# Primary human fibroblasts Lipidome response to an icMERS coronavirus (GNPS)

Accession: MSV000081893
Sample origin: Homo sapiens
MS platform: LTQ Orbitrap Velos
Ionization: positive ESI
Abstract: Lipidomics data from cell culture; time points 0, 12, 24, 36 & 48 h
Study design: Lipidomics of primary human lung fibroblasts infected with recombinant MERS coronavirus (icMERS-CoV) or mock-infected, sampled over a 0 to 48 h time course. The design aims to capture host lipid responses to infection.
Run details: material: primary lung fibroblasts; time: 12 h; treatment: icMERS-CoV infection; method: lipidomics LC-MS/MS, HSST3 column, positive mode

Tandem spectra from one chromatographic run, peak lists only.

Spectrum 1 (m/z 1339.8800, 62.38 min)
strong (>30%): 1055.9191 1260.3203 1280.4523 1303.4491 1304.1755 1310.5819 1321.5265 1322.3721 1323.3103
medium (5-30%): 647.9255 734.3647 1099.2690 1119.2417 1137.0875 1161.2585 1295.4314 1305.2751 1308.2101

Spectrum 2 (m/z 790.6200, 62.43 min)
strong (>30%): 184.0283 185.0449 605.6147
medium (5-30%): 185.9897 772.8295
weak (<5%): 649.6609 747.6991 771.8333

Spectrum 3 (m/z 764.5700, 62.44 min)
strong (>30%): 184.0729
medium (5-30%): 185.0766 186.0772

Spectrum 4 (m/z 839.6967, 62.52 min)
strong (>30%): 184.0236 821.8218
medium (5-30%): 468.5660 470.6789 654.6731 698.7390 779.7556 780.7098 792.7970
weak (<5%): 184.8705 699.7946 762.4624 822.7510

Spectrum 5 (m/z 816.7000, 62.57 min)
strong (>30%): 184.0290
medium (5-30%): 184.9878 186.0077 798.8118
weak (<5%): 757.6776 798.0109 799.6597

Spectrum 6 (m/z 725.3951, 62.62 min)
strong (>30%): 351.3327 708.3506
medium (5-30%): 333.3652 340.0213
weak (<5%): 707.0187

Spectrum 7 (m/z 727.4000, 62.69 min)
strong (>30%): 351.3461 352.3838 353.3979 709.7162 710.4690
medium (5-30%): 335.4003 340.0670 341.1208 342.0337 708.8335
weak (<5%): 237.2630 249.2805 670.7147 707.3999

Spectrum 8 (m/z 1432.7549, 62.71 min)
strong (>30%): 605.6047 748.8945 752.7278 757.8912 781.7466 824.7679 828.7733 1059.1228 1071.8141 1084.9541 1131.2826 1230.3264 1235.1467 1271.3514 1372.5781 1385.1799 1414.6261 1415.4941

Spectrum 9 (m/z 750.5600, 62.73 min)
strong (>30%): 184.0479 626.7124
medium (5-30%): 185.0600 186.0493 364.3737 387.3807 390.3206 392.3673 732.7740
weak (<5%): 361.4150 511.5429 609.6926 694.7838 731.9078 733.6670

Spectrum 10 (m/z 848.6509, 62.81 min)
strong (>30%): 184.0633 707.7289
medium (5-30%): 663.7033 789.7638 830.8635
weak (<5%): 538.5597 552.5492 708.6165 788.9825 829.9349 831.8162

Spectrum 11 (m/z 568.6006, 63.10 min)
strong (>30%): 300.3680 549.7151 550.6878 551.6595
medium (5-30%): 267.2704 268.2712 299.3739 312.3671

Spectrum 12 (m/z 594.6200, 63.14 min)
strong (>30%): 311.3497 576.7720
medium (5-30%): 575.7924 577.7296

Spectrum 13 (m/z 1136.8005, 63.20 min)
strong (>30%): 648.8973 1077.2357 1105.2522 1119.1998
medium (5-30%): 628.9709 629.8565 630.8440 631.9897 649.8436 672.6624 699.8605 973.9119 974.9194 978.0573 1023.1742 1063.9382 1078.6616 1089.1559

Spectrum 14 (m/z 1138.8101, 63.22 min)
strong (>30%): 1121.2079
medium (5-30%): 501.7227 512.4609 528.2272 535.5353 575.1035 702.7444 707.8553 794.0557 813.7559 868.9009 1023.4086 1035.8289 1051.2043 1059.2756 1079.3298 1107.0581 1122.2224

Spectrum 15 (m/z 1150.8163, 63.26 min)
strong (>30%): 524.6455 548.4663 1133.2783
medium (5-30%): 501.5528 502.5781 514.3945 540.3674 541.2902 543.4316 561.5005 622.5461 886.8025 907.7888 1049.4960 1061.0443 1117.3368 1119.0569 1134.0519

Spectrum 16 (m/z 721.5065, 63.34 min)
strong (>30%): 184.0272 702.8579 703.7634
medium (5-30%): 185.0647 579.7296 580.6885 646.7472 660.8914 661.8427 663.6257 665.6204 684.8898 685.9449 686.8925 688.6892 689.6956 704.7781
weak (<5%): 675.7855

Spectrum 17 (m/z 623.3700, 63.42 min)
strong (>30%): 604.7349 605.7145
medium (5-30%): 567.3314
weak (<5%): 511.3528 581.6043 606.6129

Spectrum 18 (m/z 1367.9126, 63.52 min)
strong (>30%): 971.8120 1168.0424 1336.3325 1350.2539
medium (5-30%): 685.6205 724.5803 730.6799 757.2568 836.8759 837.9633 952.0089 1138.9221 1179.4846 1195.9331 1226.8025 1237.9216 1265.2303 1332.2283

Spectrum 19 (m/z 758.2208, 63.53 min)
strong (>30%): 149.0446 184.0730 221.0838 225.0424 281.0508 299.0613 341.0173 355.0693 359.0280 415.0359
medium (5-30%): 167.0552 239.0944 285.0092 344.9757 429.0880 475.0023
weak (<5%): 223.0632 326.9650

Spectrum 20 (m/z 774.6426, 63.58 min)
strong (>30%): 184.0592 633.6925
medium (5-30%): 731.6353 756.8258
weak (<5%): 184.9796 390.2980 755.9266

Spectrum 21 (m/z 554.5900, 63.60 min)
strong (>30%): 201.0808 519.5948 536.6798 537.6346
medium (5-30%): 145.0796 173.0495 255.2990 479.5600 501.5765 535.6703
weak (<5%): 219.1896 243.2236 309.3821 311.3181 478.5795 499.4748 508.5971 518.6982

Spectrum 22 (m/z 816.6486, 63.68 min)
strong (>30%): 184.1055
medium (5-30%): 185.0623 799.8759
weak (<5%): 186.1098 632.7887 676.7501 757.7996 758.7736 774.7565 799.0587 800.8164

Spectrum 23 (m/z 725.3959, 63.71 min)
strong (>30%): 351.3392 708.1896
medium (5-30%): 333.3429 340.0050 364.3070 669.5732 706.7640
weak (<5%): 352.3019 361.3989 365.3870 594.7695 600.6428 601.5748 627.5624 666.6064 709.0123

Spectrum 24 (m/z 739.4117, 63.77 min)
strong (>30%): 365.3802 370.4553 722.3232
medium (5-30%): 340.0681 347.4108 608.8868 721.2489
weak (<5%): 366.0093 680.7511 681.7720 683.6676

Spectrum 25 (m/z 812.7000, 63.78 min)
strong (>30%): 184.0980 627.6490 753.7334 794.8539
medium (5-30%): 207.9921 605.6620 629.7846 632.8018 650.8472 671.8268 714.8070 725.7618 753.0415 756.6818 795.8264
weak (<5%): 607.8048 629.0198 725.1556

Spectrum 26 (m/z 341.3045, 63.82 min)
strong (>30%): 267.2463 285.2874
medium (5-30%): 95.0557 97.1007 109.0583 111.0774 123.0606 125.1529 137.0947 151.1599 249.3112 323.1886 325.1719
weak (<5%): 167.2029 193.1414 281.3170 286.2033 326.0199

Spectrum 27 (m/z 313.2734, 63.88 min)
strong (>30%): 239.2257 257.2557
medium (5-30%): 83.0938 95.0541 97.1263 109.1221 111.1234 123.1202 125.1594 137.0959 151.1681 165.1021 221.2326 295.2885
weak (<5%): 103.1275 139.0127 179.2278 201.1734

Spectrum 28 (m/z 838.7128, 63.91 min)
strong (>30%): 184.0728
medium (5-30%): 146.9813 655.6269
weak (<5%): 124.9995 185.0764 633.5756 655.5442 773.5374 779.6209

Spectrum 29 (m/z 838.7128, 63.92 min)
strong (>30%): 653.6531 779.7571
medium (5-30%): 184.0583 655.7073 658.7795 697.8362 761.6788 778.9146 791.6753 820.8721
weak (<5%): 468.6985 469.7021 806.9022 820.2443 821.9319

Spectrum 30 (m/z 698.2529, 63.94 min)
strong (>30%): 149.0446 221.0839 225.0425 239.0944 281.0508 295.1026 299.0613
medium (5-30%): 167.0552 207.0316 311.2941 312.2974 313.1136 355.0691 369.1215
weak (<5%): 147.0655 209.0111 227.0218 359.0278

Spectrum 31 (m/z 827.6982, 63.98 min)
strong (>30%): 184.0532 686.7240 809.7888
medium (5-30%): 768.7094
weak (<5%): 184.8182 685.6581 768.0383 769.9050

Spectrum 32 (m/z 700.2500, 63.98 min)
strong (>30%): 149.0445 221.0837 223.0802 225.0424 227.0384 239.0942 299.0612
medium (5-30%): 151.0412 167.0551 222.0842 226.0424 240.0949 241.0909 281.0505 295.1025 297.0999 300.0616 301.0582

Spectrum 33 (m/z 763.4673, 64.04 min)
strong (>30%): 184.0136 390.4495 407.4809 408.4418 746.9359 747.5856
medium (5-30%): 185.0162 322.0119 389.4638 579.7010 623.4704 640.7598 745.7994
weak (<5%): 185.9814 323.0351 378.3561 406.4781 409.3119

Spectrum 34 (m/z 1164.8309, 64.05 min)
strong (>30%): 1121.6688 1147.0177 1147.9124
medium (5-30%): 515.5685 536.4785 537.5686 562.5126 571.4309 768.0560 898.2753 901.0206 1033.2896 1034.8296 1091.0215 1120.0548 1130.4045 1133.2319 1148.6322

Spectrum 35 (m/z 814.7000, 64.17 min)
strong (>30%): 184.0633 796.8086
medium (5-30%): 185.0945 629.7352 673.7307
weak (<5%): 633.8683 634.8966 797.7310

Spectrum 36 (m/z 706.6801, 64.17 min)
strong (>30%): 184.0728 453.2180 454.2212 580.3617
medium (5-30%): 327.0773 328.0809 579.3576

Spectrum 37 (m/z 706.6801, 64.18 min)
strong (>30%): 579.4918 580.4617
medium (5-30%): 184.1254 453.2888 648.7120 688.7324
weak (<5%): 454.2562 630.7709 689.7754

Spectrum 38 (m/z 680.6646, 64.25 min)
strong (>30%): 622.6917 624.5419 662.7337 663.7824
medium (5-30%): 381.3993 383.4561 395.4343 407.3867 409.4380 575.7467 592.7986 593.7605 604.7856 620.6234 623.7484 644.8437 645.7563 661.9419

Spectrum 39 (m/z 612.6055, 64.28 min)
strong (>30%): 264.2968
medium (5-30%): 264.9827 357.1108 366.4373
weak (<5%): 355.1062 356.1335 593.7382 594.7582 595.7012

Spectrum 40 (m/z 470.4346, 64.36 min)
strong (>30%): 470.5763
medium (5-30%): 469.7417

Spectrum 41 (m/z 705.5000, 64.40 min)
strong (>30%): 327.0776 453.2181 579.3583
medium (5-30%): 184.0730 705.4988
weak (<5%): 251.0463 377.1874

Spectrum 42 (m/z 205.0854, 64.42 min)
strong (>30%): 149.0735 187.0761
medium (5-30%): 90.9231 121.1563 142.1689 164.0522 177.1262
weak (<5%): 100.1286 169.2108 188.0808

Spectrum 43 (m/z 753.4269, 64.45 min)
strong (>30%): 361.3845 379.3642 736.2837
medium (5-30%): 340.0005 392.3416 393.2892 697.6193
weak (<5%): 379.9663 622.7969 734.9521

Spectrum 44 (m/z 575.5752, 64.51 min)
strong (>30%): 95.0854 97.1011 109.1010 111.1167 113.0595 123.1166 137.0957 137.1321 151.1477 155.1063 252.2679 575.5806
medium (5-30%): 123.0803 127.0751 141.0907 151.1113 165.1634 179.1426

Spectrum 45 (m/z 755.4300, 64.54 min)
strong (>30%): 361.4272 379.4004 380.3983 381.4285 737.8152 738.4817
medium (5-30%): 340.0979 341.0598 342.0685 362.3842 698.7026 736.6973
weak (<5%): 393.4466 615.0078 625.0021 695.7322 699.7711 709.0155

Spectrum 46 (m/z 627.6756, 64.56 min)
strong (>30%): 496.5444
medium (5-30%): 132.1381
weak (<5%): 627.6848

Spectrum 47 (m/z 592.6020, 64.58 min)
strong (>30%): 564.6062 592.5948
medium (5-30%): 95.0854 97.1011 109.1010 123.1167 252.2682 265.2520 267.2683 295.2990 534.3544 574.5893
weak (<5%): 111.1164 137.1322 212.2364 270.2784 281.2466 340.3586

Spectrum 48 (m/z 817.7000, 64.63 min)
strong (>30%): 184.0417 799.7948
medium (5-30%): 184.9958 186.0416

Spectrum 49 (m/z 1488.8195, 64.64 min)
strong (>30%): 864.6747 915.6919 927.5426 1068.1820 1104.4111 1132.0925 1151.3082 1306.1953 1399.4956 1409.9293 1414.4928 1428.5798 1429.6616 1445.2654 1455.6752 1458.4272 1470.3573 1471.2562

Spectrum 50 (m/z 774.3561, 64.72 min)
strong (>30%): 184.0280 633.7118
medium (5-30%): 184.8806 632.8301 755.8635 756.8247
weak (<5%): 390.3311 714.8051 731.7970 757.7378

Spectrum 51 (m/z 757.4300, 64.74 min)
strong (>30%): 380.4310 381.4444 739.8036 740.5433
medium (5-30%): 184.0745 342.0822 343.0917 344.0198 361.3958 696.7965 697.6613 698.6707 699.7087 721.9390 724.8831 725.8312 730.0623 738.7678

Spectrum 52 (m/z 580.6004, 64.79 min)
strong (>30%): 545.6652 562.7291 563.6765
medium (5-30%): 313.3797 453.3120 454.3052 506.6922 527.6624 561.7529
weak (<5%): 123.0764 167.1423 239.2929 295.3431 296.3545 312.3723 522.7218 534.6873 546.7333

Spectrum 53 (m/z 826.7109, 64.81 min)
strong (>30%): 184.0326 685.7191 767.7819 808.8235
medium (5-30%): 646.7552 783.8022 809.8669
weak (<5%): 627.7844 641.7809 663.8209 664.8188 686.4366 698.8885 767.0485 768.7665 782.8323 797.3590 799.0724

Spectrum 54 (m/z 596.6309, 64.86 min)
strong (>30%): 578.7739 579.7533
medium (5-30%): 268.3044 296.3438 577.8118

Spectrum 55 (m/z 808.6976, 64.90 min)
strong (>30%): 184.0729 264.2680 278.2835
medium (5-30%): 252.2680 266.2834 282.2786 296.2940 630.6534
weak (<5%): 250.2522 382.4035 616.6375 628.6372 646.6483

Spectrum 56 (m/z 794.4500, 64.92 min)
strong (>30%): 184.0730 264.2682
medium (5-30%): 252.2682 282.2787
weak (<5%): 368.3881 614.6221 616.6371 632.6317

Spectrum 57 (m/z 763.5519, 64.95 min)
strong (>30%): 184.0180
medium (5-30%): 185.0534 407.4735 433.4515 493.5197 578.5994 731.8362 744.8004 745.7615 746.7115
weak (<5%): 186.0330 506.2848 639.0209 702.8921 703.7605 705.6207 707.7904 730.8601

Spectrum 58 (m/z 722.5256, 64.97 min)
strong (>30%): 595.5349 704.7821 705.6449
medium (5-30%): 184.0090 364.3450 466.5172 580.7096 581.5587 594.4619 596.6135 635.7102 662.6678 663.6985 664.7441 687.0233 687.7834 690.7729 703.8844

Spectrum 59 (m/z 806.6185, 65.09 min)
strong (>30%): 184.0285 665.8003 747.6210 788.8722
medium (5-30%): 392.4176 415.5012 420.4296 446.3512 621.7648 623.7584 663.6555 664.9124 682.8025 746.6193 748.7325 763.6700 774.8754 789.7524

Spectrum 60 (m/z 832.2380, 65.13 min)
strong (>30%): 149.0445 221.0837 281.0505 299.0611 355.0690
medium (5-30%): 167.0550 184.0729 225.0423 239.0942 285.0090 341.0170 344.9755 359.0278 400.9839 415.0356 418.9942 429.0880
weak (<5%): 266.9982

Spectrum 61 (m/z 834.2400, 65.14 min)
strong (>30%): 149.0446 184.0729 221.0837 239.0943 281.0508 299.0612 355.0692 356.0698 357.0668
medium (5-30%): 167.0551 225.0425 285.0092 300.0614 301.0584 359.0280 361.0250 415.0356 417.0340

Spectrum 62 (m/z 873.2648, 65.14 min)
strong (>30%): 184.0729
medium (5-30%): 146.9815 761.5135 813.5750 814.5790
weak (<5%): 93.9054 109.1002 150.9077 185.0755 246.1794 274.9704 393.4173 425.7271 602.8948 649.3875

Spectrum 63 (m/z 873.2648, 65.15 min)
strong (>30%): 813.6233 814.8024 854.9502 855.8918
medium (5-30%): 184.0309 599.7344 687.6917 761.8163 785.6873 786.7778 817.8253 829.7977 836.9498 840.8590
weak (<5%): 812.0278 815.9279 838.0146 856.7865

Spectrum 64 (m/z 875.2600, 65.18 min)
strong (>30%): 184.0277 733.7444 734.8077 815.8601 816.7646 831.7347 832.7263 857.0056 857.8760
medium (5-30%): 550.4120 601.7240 689.8639 815.2079 829.0592 839.0505 840.1464 841.0903 842.7152

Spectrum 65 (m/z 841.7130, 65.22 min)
strong (>30%): 184.0195 823.8807
medium (5-30%): 656.7463 781.7935 782.7661 823.1165
weak (<5%): 700.7349 780.8682 783.8414 794.7404 798.7128 824.9264

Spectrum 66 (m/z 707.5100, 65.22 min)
strong (>30%): 453.2185 454.2216 580.3627 581.3654 707.5062
medium (5-30%): 327.0779 328.0812 329.0834 455.2249 579.3584

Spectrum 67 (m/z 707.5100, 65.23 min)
strong (>30%): 579.8811 580.5590
medium (5-30%): 453.4148 454.3995 581.4142

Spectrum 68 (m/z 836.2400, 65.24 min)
strong (>30%): 355.1237 356.1532 357.1497 358.1353 776.7524 777.7795
medium (5-30%): 267.1027 269.0630 281.1381 282.1084 283.0759 359.1677 431.2084 432.1713 505.1849 506.1976 507.2088 819.1721

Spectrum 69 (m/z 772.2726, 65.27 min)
strong (>30%): 149.0445 184.0729 221.0837 225.0423 239.0943 299.0612
medium (5-30%): 167.0551 281.0506 295.1025 309.2780 355.0689 369.1211
weak (<5%): 147.0654 207.0314 209.0110 227.0214 285.0091 313.1130

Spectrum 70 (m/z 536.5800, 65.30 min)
strong (>30%): 503.2391 519.2286
medium (5-30%): 281.1271
weak (<5%): 517.8457

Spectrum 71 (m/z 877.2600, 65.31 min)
strong (>30%): 184.1034 735.7698 736.8932 817.8917 818.9207 833.9229 858.9969 859.9023
medium (5-30%): 595.7498 602.7350 691.7532 694.7769 802.9354 817.0684 834.8978 841.9482 845.0758 845.8512

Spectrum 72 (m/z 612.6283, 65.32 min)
strong (>30%): 355.0674 356.0724 357.0625 594.7869
medium (5-30%): 191.1131 262.2136 264.2537 283.0522 358.0315 373.1841 529.7153 547.7028 554.5854 559.5683 577.6796 579.1710 593.7274 595.6290

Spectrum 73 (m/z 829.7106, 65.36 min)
strong (>30%): 183.9872 688.7246
medium (5-30%): 687.7571 811.8009
weak (<5%): 667.8108 769.9099 770.6658

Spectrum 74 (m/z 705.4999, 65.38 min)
strong (>30%): 579.5060
medium (5-30%): 453.3434
weak (<5%): 580.5038
